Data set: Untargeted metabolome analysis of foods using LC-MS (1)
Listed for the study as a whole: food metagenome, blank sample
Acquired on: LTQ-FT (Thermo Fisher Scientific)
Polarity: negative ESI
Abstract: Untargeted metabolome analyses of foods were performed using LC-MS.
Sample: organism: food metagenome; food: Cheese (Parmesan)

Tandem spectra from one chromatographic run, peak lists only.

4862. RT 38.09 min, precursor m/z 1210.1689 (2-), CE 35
|peak_mz|Intensity|
|:---|:---|
|536.7006|20|
|770.4536|16|
|837.6040|24|
|1052.7981|36|
|1165.5861|58|
|1167.7122|100|
|1168.6700|23|
|1169.6477|85|
|1187.1859|35|
|1191.3884|96|
|1251.5164|14|
|1541.6361|35|
|1793.2982|13|
|1840.0543|19|
|1848.2498|46|
|1850.7950|10|
|1895.2214|49|
|1923.9354|12|
|1942.0569|9|
|1947.6873|19|
|1952.2318|29|
|1954.7439|28|
|1979.6957|14|
|1981.2867|18|
|1990.8973|13|
|1991.8671|91|
|1992.5145|17|
|1994.8116|15|
|1996.5275|21|

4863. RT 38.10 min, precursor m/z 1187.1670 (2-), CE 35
|peak_mz|Intensity|
|:---|:---|
|684.4733|20|
|825.3026|14|
|934.8445|12|
|1165.0718|45|
|1166.2605|85|
|1694.4005|10|
|1838.0924|14|
|1847.4752|23|
|1863.5046|18|
|1883.8811|11|
|1891.8824|18|
|1895.8192|18|
|1926.6654|14|
|1947.1132|100|
|1950.8778|11|
|1956.9280|15|
|1957.9480|26|
|1958.8949|87|
|1973.3958|27|
|1983.4501|67|
|1993.9174|55|

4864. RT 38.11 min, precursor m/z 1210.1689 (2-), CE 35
|peak_mz|Intensity|
|:---|:---|
|721.4313|11|
|1050.5322|5|
|1065.6016|95|
|1066.2542|10|
|1172.1863|19|
|1174.4415|18|
|1175.3774|4|
|1192.5048|37|
|1196.1492|18|
|1823.1837|7|
|1917.5256|11|
|1958.8864|10|
|1964.5717|100|
|1967.4091|6|
|1971.0461|15|
|1973.5876|26|
|1977.4032|6|
|1979.7770|7|
|1984.0071|14|

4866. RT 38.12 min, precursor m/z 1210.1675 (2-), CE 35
|peak_mz|Intensity|
|:---|:---|
|1956.5839|100|

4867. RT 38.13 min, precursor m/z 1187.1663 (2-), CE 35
|peak_mz|Intensity|
|:---|:---|
|766.9601|30|
|924.2296|8|
|1862.8610|55|
|1884.7201|6|
|1901.6024|10|
|1929.6370|13|
|1935.0906|16|
|1938.1195|5|
|1952.3625|34|
|1953.2599|7|
|1957.2618|6|
|1977.7621|5|
|1983.2526|8|
|1984.8055|7|
|1986.0663|11|
|1986.9045|11|
|1987.9440|100|
|1995.9772|7|

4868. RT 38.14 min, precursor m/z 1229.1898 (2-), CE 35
|peak_mz|Intensity|
|:---|:---|
|531.5807|36|
|791.1274|9|
|1140.5192|11|
|1184.8999|92|
|1828.6198|9|
|1861.5931|21|
|1939.0901|19|
|1949.7628|13|
|1966.1744|23|
|1969.5154|27|
|1971.9397|100|
|1982.3251|92|
|1983.5706|25|
|1986.2532|28|
|1989.5917|11|
|1991.5775|10|
|1996.7997|9|

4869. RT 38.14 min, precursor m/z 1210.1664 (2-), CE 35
|peak_mz|Intensity|
|:---|:---|
|415.1156|11|
|716.2316|12|
|896.4985|45|
|1052.8748|21|
|1151.3137|13|
|1165.8082|57|
|1788.1276|14|
|1798.2117|16|
|1902.9592|8|
|1917.5277|9|
|1920.5289|8|
|1928.6042|16|
|1930.5999|100|
|1933.7982|12|
|1949.8148|36|
|1961.6595|10|
|1963.8600|26|
|1964.5524|15|
|1971.7820|10|
|1975.2050|32|
|1983.6986|51|
|1985.4065|6|
|1987.7531|46|
|1999.5530|24|

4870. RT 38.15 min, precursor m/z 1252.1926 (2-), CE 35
|peak_mz|Intensity|
|:---|:---|
|1970.1746|100|
|1985.1691|26|

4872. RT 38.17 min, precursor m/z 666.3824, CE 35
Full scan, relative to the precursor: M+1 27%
|peak_mz|Intensity|
|:---|:---|
|412.3705|4|
|604.4028|6|
|622.4496|100|

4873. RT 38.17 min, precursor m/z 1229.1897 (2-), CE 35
|peak_mz|Intensity|
|:---|:---|
|785.2523|5|
|802.4167|5|
|1211.2999|8|
|1946.5646|100|
|1961.9924|6|
|1963.8381|18|
|1968.7893|23|
|1973.5870|6|
|1979.5309|6|
|1980.9113|8|

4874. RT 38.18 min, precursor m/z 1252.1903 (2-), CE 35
|peak_mz|Intensity|
|:---|:---|
|766.6889|6|
|794.6202|28|
|987.7064|32|
|1074.8082|11|
|1085.4131|12|
|1100.6349|8|
|1189.4360|26|
|1208.6475|44|
|1222.6288|60|
|1343.8104|44|
|1430.7585|20|
|1733.8093|12|
|1744.7351|10|
|1805.1920|9|
|1846.1210|16|
|1851.8102|67|
|1892.8300|83|
|1931.7239|16|
|1938.0511|17|
|1945.7206|6|
|1952.3217|15|
|1954.6532|17|
|1963.4768|16|
|1968.7692|8|
|1970.8739|6|
|1972.4371|24|
|1980.3816|8|
|1982.4298|26|
|1990.8593|16|
|1992.9618|100|

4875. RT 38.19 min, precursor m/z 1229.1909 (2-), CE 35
|peak_mz|Intensity|
|:---|:---|
|1083.7343|5|
|1141.6477|5|
|1929.3073|100|
|1979.6400|46|
|1986.2887|8|
|1989.7484|12|

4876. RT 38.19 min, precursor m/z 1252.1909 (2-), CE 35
|peak_mz|Intensity|
|:---|:---|
|750.2717|5|
|1994.9539|100|

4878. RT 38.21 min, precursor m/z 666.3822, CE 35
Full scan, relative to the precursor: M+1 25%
|peak_mz|Intensity|
|:---|:---|
|412.3713|5|
|604.3846|5|
|622.4018|100|

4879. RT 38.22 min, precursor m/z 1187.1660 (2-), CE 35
|peak_mz|Intensity|
|:---|:---|
|477.3307|9|
|727.5822|15|
|800.2588|5|
|884.6317|21|
|909.0610|65|
|996.6786|14|
|1155.6400|19|
|1169.5165|10|
|1357.7589|11|
|1548.7690|8|
|1628.9620|30|
|1864.3417|7|
|1871.5745|5|
|1883.2010|12|
|1884.3099|16|
|1910.4164|21|
|1911.6329|6|
|1923.8513|11|
|1941.0404|17|
|1943.0399|9|
|1951.8309|7|
|1960.7664|6|
|1971.6160|100|
|1978.1432|18|
|1980.2825|27|
|1984.2657|6|
|1988.1613|15|
|1995.3036|7|
|1998.2838|7|

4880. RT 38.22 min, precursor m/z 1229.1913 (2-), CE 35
|peak_mz|Intensity|
|:---|:---|
|831.3420|22|
|965.0980|17|
|1184.6552|100|
|1185.7412|30|
|1198.7117|58|
|1211.8970|34|
|1502.5385|19|
|1828.1658|24|
|1844.9070|22|
|1850.2113|16|
|1870.4412|26|
|1891.8292|18|
|1898.7894|15|
|1905.7975|21|
|1906.6156|12|
|1909.3767|75|
|1917.6495|12|
|1938.7684|25|
|1940.2551|10|
|1947.1023|30|
|1964.0750|11|
|1969.8215|18|
|1971.5353|18|
|1979.9781|26|
|1983.1281|38|
|1983.9222|94|
|1986.4210|19|
|1989.2108|21|
|1993.3365|37|
|1999.8425|37|

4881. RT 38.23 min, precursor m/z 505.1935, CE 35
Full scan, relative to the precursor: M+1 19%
|peak_mz|Intensity|
|:---|:---|
|255.1400|16|
|375.1799|100|

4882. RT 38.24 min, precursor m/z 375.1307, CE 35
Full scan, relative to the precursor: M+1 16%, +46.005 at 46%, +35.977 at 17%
|peak_mz|Intensity|
|:---|:---|
|255.1048|100|

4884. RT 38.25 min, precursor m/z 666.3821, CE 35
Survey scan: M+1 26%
|peak_mz|Intensity|
|:---|:---|
|412.3663|5|
|604.5169|5|
|622.4426|100|

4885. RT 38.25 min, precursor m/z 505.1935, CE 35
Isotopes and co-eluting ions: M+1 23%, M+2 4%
|peak_mz|Intensity|
|:---|:---|
|255.0860|20|
|375.1810|100|

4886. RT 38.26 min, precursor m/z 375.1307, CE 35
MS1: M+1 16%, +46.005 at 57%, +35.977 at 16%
|peak_mz|Intensity|
|:---|:---|
|255.0508|100|

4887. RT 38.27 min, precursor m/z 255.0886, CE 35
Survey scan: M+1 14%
|peak_mz|Intensity|
|:---|:---|
|212.0399|100|
|240.0818|16|

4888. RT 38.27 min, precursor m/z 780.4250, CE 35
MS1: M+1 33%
|peak_mz|Intensity|
|:---|:---|
|590.4873|5|
|718.4327|4|
|736.4593|100|

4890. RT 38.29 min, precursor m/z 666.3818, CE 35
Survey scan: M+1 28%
|peak_mz|Intensity|
|:---|:---|
|412.3029|6|
|456.3662|4|
|604.4849|5|
|622.4740|100|
|623.4369|52|

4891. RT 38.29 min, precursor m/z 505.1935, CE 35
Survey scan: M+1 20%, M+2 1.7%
|peak_mz|Intensity|
|:---|:---|
|255.2040|17|
|375.2657|100|

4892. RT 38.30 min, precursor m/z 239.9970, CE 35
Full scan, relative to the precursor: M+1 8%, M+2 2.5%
|peak_mz|Intensity|
|:---|:---|
|159.9886|100|

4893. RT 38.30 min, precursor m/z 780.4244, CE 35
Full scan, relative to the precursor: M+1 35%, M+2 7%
|peak_mz|Intensity|
|:---|:---|
|590.4566|5|
|718.4136|5|
|736.4491|100|

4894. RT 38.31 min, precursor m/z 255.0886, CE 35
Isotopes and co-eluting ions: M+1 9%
|peak_mz|Intensity|
|:---|:---|
|212.0697|100|
|240.1090|18|

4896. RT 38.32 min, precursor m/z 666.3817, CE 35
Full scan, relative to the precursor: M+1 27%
|peak_mz|Intensity|
|:---|:---|
|412.3446|5|
|604.4493|5|
|622.4755|100|
|623.4489|38|

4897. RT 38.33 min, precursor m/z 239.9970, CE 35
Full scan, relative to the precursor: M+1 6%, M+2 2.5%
|peak_mz|Intensity|
|:---|:---|
|159.9943|100|
